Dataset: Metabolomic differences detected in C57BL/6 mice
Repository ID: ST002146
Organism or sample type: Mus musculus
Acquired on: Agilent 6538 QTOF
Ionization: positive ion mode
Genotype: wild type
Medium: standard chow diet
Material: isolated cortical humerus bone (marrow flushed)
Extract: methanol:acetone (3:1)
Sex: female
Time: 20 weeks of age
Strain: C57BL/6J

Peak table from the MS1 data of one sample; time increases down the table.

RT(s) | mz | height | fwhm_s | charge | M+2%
318 | 409.276 | 7.2e3 | 14 | 1 | -
318 | 165.985 | 6.5e3 | 8 | - | -
318 | 261.128 | 5.8e3 | 40 | - | -
318 | 393.302 | 4.8e3 | 14 | - | -
318 | 240.230 | 4.5e3 | 14 | - | -
318 | 535.223 | 3.9e3 | 14 | - | -
318 | 523.262 | 2.9e3 | 10 | - | -
318 | 664.300 | 2.6e3 | 11 | - | -
318 | 172.029 | 2.5e3 | 16 | - | -
318 | 369.212 | 2.4e3 | 5 | - | -
318 | 403.129 | 1.6e3 | 8 | - | -
318 | 364.987 | 1.5e3 | 12 | - | -
318 | 402.201 | 1.4e3 | 11 | - | -
318 | 200.123 | 1.4e3 | 11 | - | -
319 | 788.534 | 8.9e3 | 22 | 1 | -
319 | 791.554 | 4.9e3 | 18 | - | -
319 | 588.301 | 4.7e3 | 15 | - | -
319 | 468.318 | 4.5e3 | 14 | 1 | -
319 | 371.320 | 4.3e3 | 16 | - | -
319 | 199.985 | 3.4e3 | 19 | - | -
319 | 355.036 | 3.0e3 | 10 | - | -
319 | 307.034 | 2.8e3 | 14 | - | -
319 | 648.326 | 2.6e3 | 14 | - | -
319 | 196.874 | 2.4e3 | 27 | - | -
319 | 731.234 | 2.0e3 | 5 | - | -
319 | 365.100 | 1.8e3 | 7 | - | -
319 | 759.393 | 1.6e3 | 8 | - | -
319 | 559.279 | 1.6e3 | 12 | - | -
320 | 381.243 | 1.0e4 | 18 | 1 | -
320 | 266.068 | 7.1e3 | 22 | - | -
320 | 737.529 | 6.8e3 | 8 | 1 | 58
320 | 335.993 | 6.5e3 | 10 | - | -
320 | 604.292 | 6.5e3 | 14 | - | -
320 | 644.329 | 4.2e3 | 11 | - | -
320 | 506.275 | 3.8e3 | 10 | - | -
320 | 178.006 | 3.4e3 | 18 | - | -
320 | 109.081 | 2.6e3 | 15 | - | -
320 | 490.298 | 2.6e3 | 12 | - | -
320 | 302.239 | 2.4e3 | 10 | - | -
320 | 636.268 | 2.3e3 | 8 | - | -
